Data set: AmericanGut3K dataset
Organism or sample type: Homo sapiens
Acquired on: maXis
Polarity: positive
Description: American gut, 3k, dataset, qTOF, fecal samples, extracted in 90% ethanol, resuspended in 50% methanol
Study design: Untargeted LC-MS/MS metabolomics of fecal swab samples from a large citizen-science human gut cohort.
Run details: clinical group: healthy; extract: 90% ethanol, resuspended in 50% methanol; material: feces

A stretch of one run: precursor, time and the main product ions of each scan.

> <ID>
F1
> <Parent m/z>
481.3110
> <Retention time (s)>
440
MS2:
[87.0451, 32];[89.0591, 149];[90.0631, 18];[111.0709, 19];[131.0695, 41];
[133.0854, 207];[134.0874, 62];[144.0784, 15];[155.1038, 16];[166.0896, 17];
[177.1138, 91];[199.1094, 24];[221.1328, 33];[222.1441, 17];[227.2026, 17];
[239.2351, 22];[255.1208, 16];[283.1726, 18];[283.2636, 746];[284.2676, 237];
[285.2704, 15];[397.2439, 17];[419.2456, 16];[470.3052, 18];[470.4163, 16];
[479.3174, 18];[481.3087, 999]

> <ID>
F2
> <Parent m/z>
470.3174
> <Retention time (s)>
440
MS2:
[80.0541, 44];[81.0671, 94];[82.0758, 50];[89.0596, 51];[95.0871, 33];
[98.9858, 44];[107.0715, 44];[133.0869, 85];[166.0900, 95];[177.0728, 39];
[178.9760, 49];[200.1246, 44];[221.2214, 39];[239.1511, 44];[239.2350, 51];
[240.2349, 40];[240.9109, 35];[242.9706, 37];[279.1242, 50];[283.1324, 39];
[283.2631, 999];[284.2675, 143];[331.1627, 33];[339.2311, 54];[375.2079, 39];
[378.2218, 33];[467.2935, 35];[467.5347, 88]

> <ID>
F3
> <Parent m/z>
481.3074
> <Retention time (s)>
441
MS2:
[87.0432, 16];[89.0593, 83];[107.0814, 12];[113.1291, 12];[125.1330, 13];
[131.0690, 16];[133.0849, 141];[164.1069, 12];[171.1390, 15];[177.1107, 70];
[199.1666, 13];[221.1410, 35];[239.2381, 36];[240.2427, 15];[254.1431, 12];
[283.2630, 505];[284.2689, 128];[309.1902, 19];[466.4845, 10];[478.3097, 17];
[479.3312, 32];[481.3071, 999]

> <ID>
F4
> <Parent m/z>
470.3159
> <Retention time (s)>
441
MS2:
[87.0422, 48];[89.0599, 67];[133.0835, 32];[141.1629, 29];[146.0964, 29];
[153.0944, 33];[163.0571, 30];[166.0939, 35];[199.1048, 33];[210.1149, 45];
[221.1387, 44];[232.1314, 30];[239.2366, 75];[249.2207, 33];[279.1546, 29];
[283.2000, 41];[283.2621, 999];[284.2673, 131];[285.2735, 82];[286.2733, 27];
[307.2144, 30];[322.3010, 31];[333.1888, 49];[348.7199, 35];[365.8268, 31];
[377.2136, 48];[453.5393, 29];[467.5652, 34]

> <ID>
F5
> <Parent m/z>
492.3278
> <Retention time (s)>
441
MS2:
[87.0411, 45];[89.0588, 83];[117.0567, 60];[123.0939, 43];[123.1184, 41];
[133.0884, 89];[144.0753, 43];[155.0993, 38];[166.0891, 76];[188.0985, 55];
[210.1042, 81];[239.2392, 60];[252.1995, 46];[255.2304, 38];[270.3151, 38];
[283.1760, 69];[283.2639, 999];[284.2660, 149];[311.1677, 53];[316.9165, 46];
[329.7370, 43];[357.2721, 58];[375.2827, 45];[415.3506, 51];[435.2951, 74];
[489.3008, 79];[490.2744, 43];[490.3875, 63]

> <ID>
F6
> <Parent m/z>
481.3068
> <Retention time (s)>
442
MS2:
[83.0814, 11];[87.0454, 11];[88.0501, 11];[89.0580, 40];[133.0868, 63];
[134.0911, 11];[175.0918, 16];[177.1143, 13];[188.0996, 16];[193.1064, 10];
[199.1690, 15];[208.0516, 12];[219.2180, 18];[221.1365, 16];[227.2004, 10];
[283.2636, 337];[284.2655, 47];[285.2701, 13];[318.2832, 12];[327.2981, 12];
[333.1872, 11];[459.3781, 11];[459.4686, 10];[465.3693, 12];[470.3112, 11];
[479.2999, 13];[479.3372, 55];[481.3080, 999]

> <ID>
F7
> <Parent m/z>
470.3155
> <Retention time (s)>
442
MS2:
[81.0723, 47];[83.0850, 39];[85.1002, 65];[97.0995, 61];[101.0600, 41];
[109.1027, 57];[120.0623, 44];[135.1179, 40];[139.1152, 46];[144.0788, 51];
[177.1124, 129];[188.0797, 46];[223.1583, 43];[239.2435, 48];[249.2294, 46];
[281.1362, 39];[283.2624, 999];[284.2249, 39];[284.2683, 245];[333.1911, 93];
[349.6877, 43];[351.1988, 41];[437.2302, 47];[443.2596, 82];[460.7654, 47];
[467.3846, 43];[467.5476, 47];[470.3197, 65]

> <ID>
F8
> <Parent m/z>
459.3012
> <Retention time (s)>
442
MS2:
[89.0608, 194];[91.0741, 36];[95.0858, 55];[97.0996, 36];[124.0814, 44];
[131.0678, 58];[133.0852, 225];[137.0575, 42];[137.1323, 42];[162.8795, 42];
[172.8432, 45];[175.0947, 62];[177.1123, 177];[221.1391, 35];[239.2349, 42];
[283.2164, 73];[283.2621, 999];[284.2673, 314];[285.2804, 41];[321.2802, 35];
[371.2263, 59];[399.3210, 41];[415.2505, 48];[449.7997, 45];[456.2728, 39];
[457.2751, 46];[457.3462, 82];[459.2946, 910]

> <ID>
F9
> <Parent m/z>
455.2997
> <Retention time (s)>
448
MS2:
[80.0536, 59];[99.0902, 44];[111.0434, 44];[123.1152, 61];[133.0867, 44];
[151.1424, 40];[177.0908, 42];[188.0691, 48];[191.1782, 36];[205.0959, 61];
[234.1906, 54];[255.2303, 32];[283.1905, 50];[324.2962, 50];[334.2879, 52];
[347.2653, 40];[405.2833, 44];[413.3938, 50];[433.3293, 36];[452.5242, 36];
[453.3299, 65];[455.2988, 999]

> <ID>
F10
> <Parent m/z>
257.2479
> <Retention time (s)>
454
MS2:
[75.0452, 38];[81.0716, 54];[83.0468, 66];[85.0996, 48];[89.0609, 67];
[97.0641, 50];[99.1182, 47];[101.0634, 89];[103.0726, 59];[107.0901, 38];
[109.1010, 39];[111.1145, 85];[117.0897, 80];[121.0821, 35];[121.1007, 44];
[125.0941, 38];[126.1034, 50];[139.1153, 63];[141.1286, 44];[143.1060, 79];
[153.1292, 47];[161.1487, 37];[177.1704, 39];[181.1567, 80];[191.1603, 50];
[205.0188, 50];[216.2090, 37];[257.2493, 999]

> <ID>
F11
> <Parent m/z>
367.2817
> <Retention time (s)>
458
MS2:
[87.0441, 61];[94.0731, 79];[137.1305, 54];[147.1126, 77];[154.0787, 49];
[175.1340, 88];[180.9340, 214];[184.1648, 75];[199.1599, 70];[219.1227, 98];
[265.0214, 56];[268.9784, 42];[349.3208, 40];[365.2900, 205];[367.2847, 999]

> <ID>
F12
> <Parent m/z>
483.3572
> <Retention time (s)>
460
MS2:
[85.0994, 38];[89.0562, 119];[90.0624, 41];[113.0947, 35];[115.0718, 36];
[133.0612, 46];[133.0853, 82];[199.1285, 49];[200.1990, 35];[205.1492, 53];
[211.2390, 36];[221.1461, 28];[269.2818, 47];[310.2516, 53];[323.2585, 32];
[333.1876, 32];[336.1723, 34];[342.7698, 34];[362.2240, 80];[363.7249, 54];
[373.2168, 36];[375.2037, 31];[441.3150, 34];[460.2761, 35];[463.2358, 36];
[481.2922, 122];[481.3506, 999];[481.8151, 29]

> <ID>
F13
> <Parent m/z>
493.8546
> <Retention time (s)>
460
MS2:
[89.0611, 527];[102.0668, 518];[103.0359, 213];[115.0746, 194];[124.0809, 194];
[125.1320, 222];[133.0884, 999];[145.0988, 324];[155.0339, 259];[199.1269, 500];
[232.1281, 314];[254.1426, 278];[272.2140, 204];[281.8003, 194];[283.2585, 222];
[306.1885, 194];[309.1996, 204];[309.2360, 250];[333.1875, 268];[338.3079, 204];
[356.3067, 213];[358.3364, 259];[362.2079, 250];[377.3473, 213];[382.1607, 222];
[416.3785, 176];[435.3684, 555];[485.3478, 324]

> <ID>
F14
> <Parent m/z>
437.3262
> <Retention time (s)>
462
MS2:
[98.9427, 18];[98.9840, 279];[116.9938, 23];[122.0659, 15];[131.0844, 14];
[155.0177, 21];[163.1518, 13];[196.0876, 17];[232.9951, 12];[235.1297, 13];
[236.0383, 18];[238.1181, 13];[243.2865, 17];[247.2043, 11];[250.0097, 13];
[255.2217, 21];[261.2721, 19];[268.1887, 14];[310.2826, 16];[311.2430, 15];
[317.2397, 15];[345.0042, 12];[361.8622, 14];[419.3506, 13];[432.7389, 17];
[435.1802, 14];[435.3020, 16];[437.3233, 999]

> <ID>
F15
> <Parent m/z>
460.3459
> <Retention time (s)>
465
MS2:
[83.0844, 108];[93.0688, 144];[137.0956, 95];[147.1225, 98];[163.0773, 85];
[164.0800, 193];[165.0893, 999];[177.0927, 121];[189.0897, 180];[205.1189, 366];
[225.0378, 144];[243.1406, 82];[265.2701, 121];[273.1840, 108];[283.2550, 91];
[290.2569, 114];[300.0736, 82];[309.2762, 372];[331.2683, 91];[332.2635, 95];
[373.2994, 85];[413.3369, 212];[421.3954, 82];[423.3737, 82];[441.3388, 493];
[443.3571, 153];[457.9536, 95];[458.3119, 118]

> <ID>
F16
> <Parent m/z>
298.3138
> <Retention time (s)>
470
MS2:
[84.0800, 71];[173.0574, 59];[174.1371, 76];[201.1521, 71];[216.1579, 79];
[255.8840, 100];[256.2611, 805];[257.2720, 165];[263.2401, 79];[282.3117, 50];
[296.3071, 68];[298.3099, 999]

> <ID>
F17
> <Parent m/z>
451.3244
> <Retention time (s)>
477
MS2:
[89.0599, 297];[109.0974, 75];[133.0823, 120];[155.0942, 102];[157.1245, 87];
[164.1021, 123];[177.1013, 69];[183.1773, 234];[187.0338, 102];[197.0097, 63];
[265.1661, 63];[267.1721, 57];[267.2664, 96];[311.2958, 999];[311.3813, 66];
[312.2989, 96];[313.3034, 69];[319.0806, 123];[409.1462, 72];[435.3217, 54];
[449.2045, 66]

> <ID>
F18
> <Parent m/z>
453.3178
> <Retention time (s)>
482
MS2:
[98.9839, 101];[115.0710, 45];[166.0949, 60];[169.0843, 38];[171.1441, 83];
[184.1739, 38];[249.2589, 83];[311.2973, 94];[347.1840, 92];[377.1240, 38];
[428.1926, 43];[435.3720, 47];[450.4317, 58];[451.2967, 47];[453.3202, 999]

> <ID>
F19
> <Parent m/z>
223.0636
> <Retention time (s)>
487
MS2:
[95.0870, 680];[137.9654, 361];[155.9597, 446];[156.9812, 999];[159.9500, 553];
[177.9577, 425];[190.9978, 382];[200.9746, 701];[208.0356, 467];[209.0139, 467]

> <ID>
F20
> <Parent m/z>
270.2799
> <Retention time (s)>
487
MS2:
[81.0623, 12];[84.0792, 11];[97.0986, 15];[114.0535, 19];[118.1294, 17];
[151.1493, 29];[210.2216, 12];[211.0679, 18];[214.9131, 13];[253.2717, 17];
[268.3086, 13];[270.2810, 999]

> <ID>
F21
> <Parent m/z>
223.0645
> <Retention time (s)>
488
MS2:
[82.9448, 323];[87.0809, 353];[135.0443, 500];[138.9656, 382];[156.9785, 485];
[157.9476, 264];[163.0390, 353];[163.1302, 323];[175.9610, 264];[181.8060, 397];
[193.9919, 338];[200.9773, 735];[207.0368, 999];[210.0102, 309]

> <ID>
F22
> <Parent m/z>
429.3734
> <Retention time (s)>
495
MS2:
[85.1032, 155];[121.1056, 139];[150.0960, 225];[151.1462, 248];[163.1097, 178];
[165.0928, 999];[166.0921, 550];[173.0942, 163];[175.0966, 410];[189.1244, 163];
[191.0998, 225];[229.1420, 178];[233.1583, 240];[246.2077, 240];[275.1962, 178];
[288.2049, 263];[303.2344, 139];[311.2983, 132];[370.0826, 163];[373.3132, 163];
[382.3340, 155];[413.3438, 372];[427.2529, 217];[427.2993, 867]

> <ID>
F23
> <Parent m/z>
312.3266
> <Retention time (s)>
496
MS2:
[226.2184, 27];[254.2917, 27];[268.3008, 58];[270.2818, 34];[310.3077, 68];
[312.3282, 999]

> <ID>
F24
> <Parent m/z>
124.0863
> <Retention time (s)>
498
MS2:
[107.5978, 104];[124.0871, 999]

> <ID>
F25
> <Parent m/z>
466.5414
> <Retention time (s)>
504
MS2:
[98.9837, 999];[120.0699, 426];[183.0964, 606];[191.1402, 393];[214.1228, 508];
[227.1991, 360];[228.2015, 393];[228.2365, 393];[230.1495, 327];[283.2654, 295];
[284.8209, 344];[300.0586, 311];[300.0861, 458];[308.1438, 491];[321.0482, 491];
[339.2797, 327];[341.2777, 278];[385.2951, 409];[464.7554, 278]

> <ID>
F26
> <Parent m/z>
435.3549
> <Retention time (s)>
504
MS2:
[98.9839, 999];[99.1132, 21];[100.9882, 21];[116.9947, 145];[122.1024, 26];
[169.1965, 43];[196.9852, 33];[197.0105, 29];[219.1356, 26];[247.0134, 21];
[265.0693, 22];[267.0980, 28];[267.1695, 51];[286.1771, 22];[317.3134, 21];
[415.9865, 21];[433.2970, 27];[433.3315, 81]

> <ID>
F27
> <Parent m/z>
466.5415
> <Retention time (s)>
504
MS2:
[133.0844, 999];[135.1164, 285];[147.1206, 444];[149.1331, 507];[198.1464, 396];
[225.0592, 381];[250.9439, 254];[283.1653, 301];[289.2625, 285];[300.0627, 317];
[347.2028, 539];[349.2319, 365];[367.7143, 270];[407.1718, 365];[421.3701, 523];
[427.3530, 365];[464.3053, 333];[464.4979, 682]

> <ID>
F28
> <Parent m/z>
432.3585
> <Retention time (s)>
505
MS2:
[89.0572, 71];[98.9847, 999];[107.0858, 47];[116.9956, 65];[124.0785, 50];
[151.0315, 71];[151.0726, 93];[163.0761, 54];[164.0849, 127];[165.0948, 47];
[167.0658, 56];[177.1076, 63];[189.0922, 47];[191.1063, 282];[192.1104, 62];
[197.0146, 54];[200.1673, 49];[201.0056, 73];[211.9783, 49];[213.1066, 67];
[216.9988, 49];[237.9886, 50];[311.2908, 50];[386.3506, 56];[413.3433, 50];
[414.3502, 97];[430.1232, 62];[432.3587, 420]

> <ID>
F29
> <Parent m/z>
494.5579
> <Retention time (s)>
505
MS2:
[98.9801, 683];[109.1052, 236];[112.1264, 447];[119.0821, 276];[229.9160, 329];
[233.2260, 355];[242.2847, 407];[270.3133, 302];[271.3236, 236];[283.2469, 394];
[376.2561, 302];[434.4023, 302];[435.2614, 289];[435.3674, 460];[452.2661, 210];
[479.3188, 236];[491.3733, 999];[491.8987, 315];[492.2793, 473];[492.5001, 223];
[492.5573, 236]

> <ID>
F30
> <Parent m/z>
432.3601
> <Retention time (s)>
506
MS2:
[91.0599, 41];[98.9841, 999];[101.0929, 63];[116.9943, 133];[125.0583, 80];
[125.1275, 45];[138.0640, 49];[152.0831, 65];[158.1095, 41];[164.0857, 141];
[165.0918, 53];[166.0970, 59];[168.0669, 41];[175.0701, 45];[191.1055, 365];
[192.0710, 57];[197.0176, 55];[198.9887, 47];[205.1150, 59];[213.0074, 51];
[231.1451, 45];[232.9998, 118];[269.0838, 53];[317.0769, 51];[325.3074, 102];
[412.4178, 41];[413.3288, 41];[430.2834, 47]

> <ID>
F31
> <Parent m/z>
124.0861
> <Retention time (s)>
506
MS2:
[83.0593, 140];[124.0858, 999]

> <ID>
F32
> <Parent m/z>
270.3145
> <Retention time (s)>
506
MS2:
[85.1016, 73];[93.0731, 64];[268.2414, 100];[270.3178, 999]

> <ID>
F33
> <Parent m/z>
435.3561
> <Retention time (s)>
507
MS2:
[98.9838, 999];[116.9945, 122];[151.0778, 23];[197.0136, 28];[213.0051, 32];
[267.1707, 45];[433.3004, 33]

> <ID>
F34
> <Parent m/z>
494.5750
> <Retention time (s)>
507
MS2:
[85.0983, 377];[87.0444, 999];[89.0584, 377];[98.9873, 588];[100.9887, 255];
[132.1028, 533];[133.0808, 266];[136.0742, 255];[203.1245, 211];[205.1064, 300];
[214.8711, 178];[247.2428, 311];[251.1895, 311];[263.0400, 300];[297.2838, 200];
[329.2722, 244];[377.3855, 433];[385.2138, 211];[433.3515, 333];[478.4202, 422];
[491.8203, 244];[492.5377, 222]

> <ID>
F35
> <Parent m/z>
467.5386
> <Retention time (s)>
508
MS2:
[83.0847, 164];[89.0586, 226];[109.0264, 219];[120.0617, 141];[138.1276, 234];
[143.1053, 226];[175.1519, 226];[186.0711, 344];[187.1347, 219];[193.0151, 156];
[207.1841, 211];[208.0701, 133];[267.2162, 164];[307.1600, 211];[316.1529, 234];
[336.3140, 180];[345.3448, 141];[346.3188, 203];[362.1888, 141];[464.4143, 133];
[465.4082, 172];[467.5397, 999]

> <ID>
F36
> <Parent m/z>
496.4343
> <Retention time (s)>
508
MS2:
[85.1025, 45];[87.0434, 66];[95.0846, 28];[98.9825, 119];[99.9944, 58];
[108.0862, 46];[119.0863, 28];[149.0908, 27];[155.0130, 34];[159.0635, 27];
[179.1739, 31];[189.1687, 34];[195.1404, 35];[203.1354, 34];[233.2281, 53];
[267.1729, 35];[270.9472, 32];[283.2724, 28];[294.9217, 26];[318.3203, 43];
[433.3579, 79];[435.2626, 32];[450.4478, 27];[475.3580, 30];[493.2871, 32];
[494.2317, 31];[494.4648, 50];[494.5666, 999]

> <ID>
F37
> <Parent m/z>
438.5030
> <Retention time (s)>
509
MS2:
[85.1003, 94];[98.9844, 855];[116.9938, 81];[133.0832, 68];[141.1242, 78];
[148.0654, 63];[259.0739, 68];[268.1753, 53];[301.0712, 61];[336.2018, 51];
[344.1760, 43];[399.3345, 106];[421.3398, 81];[422.3286, 68];[436.3328, 61];
[436.3662, 61];[438.5022, 999]

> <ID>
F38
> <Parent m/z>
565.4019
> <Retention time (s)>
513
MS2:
[86.0610, 205];[98.0609, 92];[105.0700, 162];[116.0655, 73];[132.0919, 75];
[135.1186, 73];[147.1002, 145];[157.0996, 78];[158.1253, 86];[172.1154, 167];
[176.1077, 75];[191.7983, 73];[215.1476, 78];[227.2025, 124];[231.2011, 75];
[233.1659, 75];[282.2795, 218];[284.2991, 172];[309.3389, 78];[310.3087, 288];
[311.3004, 92];[327.3324, 127];[404.3925, 75];[466.3192, 81];[476.7791, 81];
[528.4901, 124];[563.3659, 296];[565.4069, 999]

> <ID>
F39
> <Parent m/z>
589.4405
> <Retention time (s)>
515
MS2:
[81.0298, 200];[87.0395, 175];[101.0883, 144];[115.0768, 206];[115.1095, 765];
[117.0909, 999];[137.1354, 194];[173.1546, 268];[174.1458, 109];[175.1349, 921];
[204.1568, 125];[218.1620, 100];[221.1355, 134];[227.1801, 112];[227.2023, 475];
[228.2053, 169];[233.1735, 334];[234.1843, 100];[291.2126, 137];[310.3118, 222];
[327.3441, 156];[339.2735, 116];[371.2313, 175];[407.2404, 94];[465.3411, 97];
[530.4229, 94];[586.9865, 109];[587.4188, 137]

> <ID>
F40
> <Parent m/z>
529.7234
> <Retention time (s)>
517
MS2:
[87.0415, 72];[99.0758, 53];[108.0867, 65];[117.0907, 999];[118.0949, 228];
[135.1035, 163];[137.1086, 108];[146.0924, 98];[146.1105, 115];[175.1321, 718];
[191.1308, 70];[204.1541, 209];[214.1291, 72];[232.1322, 60];[233.1717, 271];
[234.1817, 55];[235.1848, 58];[261.2769, 43];[277.2436, 55];[283.2545, 103];
[291.2178, 139];[320.7396, 77];[419.1779, 53];[483.3732, 72];[487.0281, 60];
[516.3930, 50];[526.5444, 106];[527.2930, 48]

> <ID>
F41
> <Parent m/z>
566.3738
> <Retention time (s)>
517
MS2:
[85.1015, 83];[87.0421, 206];[97.0996, 83];[115.0781, 93];[117.0499, 75];
[117.0905, 277];[127.1452, 83];[157.1176, 131];[163.1516, 108];[167.1446, 68];
[175.1314, 121];[177.1133, 154];[178.9749, 91];[227.2023, 498];[228.2022, 128];
[256.1623, 75];[266.1715, 81];[282.2827, 352];[298.2710, 156];[309.3241, 176];
[310.3121, 355];[311.2960, 247];[312.3241, 116];[464.3484, 91];[549.4620, 101];
[550.5021, 116];[563.8611, 91];[566.3740, 999]

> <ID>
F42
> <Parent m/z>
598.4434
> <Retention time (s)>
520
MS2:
[76.0727, 75];[81.0318, 200];[87.0449, 245];[101.0973, 147];[112.8659, 90];
[115.1126, 679];[116.1178, 132];[117.0893, 173];[156.0672, 75];[167.1400, 73];
[173.1551, 536];[174.1566, 149];[175.1328, 167];[185.1351, 542];[185.2080, 84];
[203.1246, 118];[214.1573, 512];[230.9341, 90];[231.2027, 184];[233.1776, 157];
[243.1760, 175];[291.2173, 112];[371.2372, 200];[425.3077, 90];[503.3553, 86];
[582.6900, 77];[596.6285, 84];[598.4369, 999]

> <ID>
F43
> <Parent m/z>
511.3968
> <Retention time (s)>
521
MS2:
[81.0738, 44];[87.0330, 48];[101.0943, 38];[157.0670, 44];[175.1483, 50];
[177.1119, 38];[186.1223, 39];[227.1955, 41];[229.1515, 45];[235.1264, 35];
[236.2358, 39];[254.2474, 44];[256.2642, 121];[284.2970, 83];[324.1105, 35];
[336.2475, 51];[341.1811, 42];[371.7985, 42];[397.1616, 42];[436.3835, 42];
[459.2935, 59];[481.8196, 48];[505.4162, 59];[508.5444, 999];[509.2826, 44];
[509.4217, 59];[509.5525, 470];[511.4014, 766]

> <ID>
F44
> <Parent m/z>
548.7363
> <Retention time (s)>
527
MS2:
[95.0879, 71];[108.0849, 91];[117.0915, 999];[135.1052, 88];[146.1143, 424];
[161.1362, 76];[162.0644, 69];[166.1343, 81];[171.1014, 81];[171.1335, 78];
[175.1339, 595];[176.1423, 64];[183.0613, 66];[204.1618, 242];[215.2214, 91];
[227.2044, 196];[233.1772, 313];[251.1864, 64];[255.2330, 127];[282.2817, 83];
[291.2238, 83];[311.2961, 113];[353.2201, 83];[383.3284, 81];[411.2769, 76];
[459.2838, 81];[545.3710, 113];[546.3790, 135]

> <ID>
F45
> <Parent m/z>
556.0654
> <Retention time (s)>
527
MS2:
[101.0939, 166];[115.0765, 160];[117.0903, 783];[118.0927, 90];[123.1159, 96];
[124.0883, 245];[137.1109, 105];[157.1028, 140];[175.1332, 480];[186.0031, 114];
[186.1244, 210];[215.1427, 111];[221.1344, 87];[225.2354, 87];[233.1751, 405];
[244.1591, 186];[273.1880, 96];[273.6966, 87];[281.1199, 111];[302.2062, 96];
[303.7094, 90];[313.2005, 90];[331.2285, 90];[332.2195, 102];[465.3356, 93];
[490.4588, 96];[553.4117, 999];[554.4177, 358]

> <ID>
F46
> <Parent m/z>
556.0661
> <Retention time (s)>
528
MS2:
[81.0298, 530];[87.0454, 150];[99.0776, 300];[108.0863, 139];[117.0909, 999];
[118.0951, 142];[146.1105, 200];[155.0969, 94];[158.1256, 133];[161.1356, 92];
[175.1304, 558];[178.1496, 111];[186.1259, 397];[215.1529, 236];[227.2040, 155];
[233.1733, 311];[241.1738, 97];[244.1702, 225];[273.1965, 158];[291.2219, 269];
[302.7095, 250];[311.2924, 142];[349.2582, 136];[371.2439, 158];[545.3716, 128];
[553.4062, 483];[554.4091, 186];[554.4478, 119]

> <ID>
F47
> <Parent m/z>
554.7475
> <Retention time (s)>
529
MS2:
[81.0313, 259];[97.0641, 91];[99.0813, 91];[108.0884, 124];[117.0923, 999];
[133.0855, 172];[135.0988, 87];[148.1179, 91];[157.1035, 168];[168.1035, 101];
[175.1317, 498];[186.1271, 488];[204.1521, 256];[215.1499, 198];[227.1965, 188];
[233.1723, 289];[244.1652, 279];[273.1805, 111];[291.2124, 151];[291.6952, 91];
[292.2170, 94];[302.7338, 165];[311.2175, 111];[313.1932, 135];[360.2679, 128];
[418.9995, 98];[521.4573, 121];[535.5208, 111]

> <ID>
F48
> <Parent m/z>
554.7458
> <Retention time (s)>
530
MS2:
[80.0547, 115];[81.0320, 150];[81.0712, 128];[87.0442, 375];[108.0850, 194];
[117.0925, 999];[118.0901, 147];[146.0984, 112];[166.1273, 175];[175.1323, 731];
[175.1852, 131];[176.1419, 100];[186.1251, 415];[211.0919, 119];[215.1465, 237];
[227.2064, 109];[233.1749, 502];[234.1827, 140];[235.1496, 131];[273.1842, 300];
[291.3143, 119];[311.2900, 109];[313.2107, 125];[349.2588, 131];[382.2184, 106];
[389.2503, 187];[444.3660, 150];[465.3497, 112]

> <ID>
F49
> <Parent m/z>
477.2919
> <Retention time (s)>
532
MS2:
[85.1017, 25];[98.9837, 999];[116.9924, 48];[253.0467, 24];[267.1728, 262];
[268.1759, 47];[285.1691, 40];[309.1140, 31];[365.1673, 68];[366.1634, 27];
[421.2444, 55];[435.3623, 209];[436.3673, 53];[475.2939, 20];[477.2932, 47]

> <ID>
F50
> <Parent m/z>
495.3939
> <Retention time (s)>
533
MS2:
[98.9848, 999];[99.0804, 114];[109.1021, 135];[133.0834, 77];[133.1016, 121];
[137.0876, 71];[163.0768, 104];[177.1146, 148];[204.0890, 108];[215.0087, 84];
[225.2278, 67];[228.2034, 74];[242.2808, 192];[243.2985, 121];[255.2271, 81];
[267.1698, 316];[283.1749, 121];[357.0368, 124];[375.2480, 114];[379.1247, 81];
[435.3600, 225];[436.3717, 161];[436.8715, 91];[439.3337, 81];[457.3480, 91];
[491.3893, 135];[492.5424, 91];[493.2263, 114]

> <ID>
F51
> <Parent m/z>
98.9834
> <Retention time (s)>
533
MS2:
[80.9756, 44];[98.9849, 999]
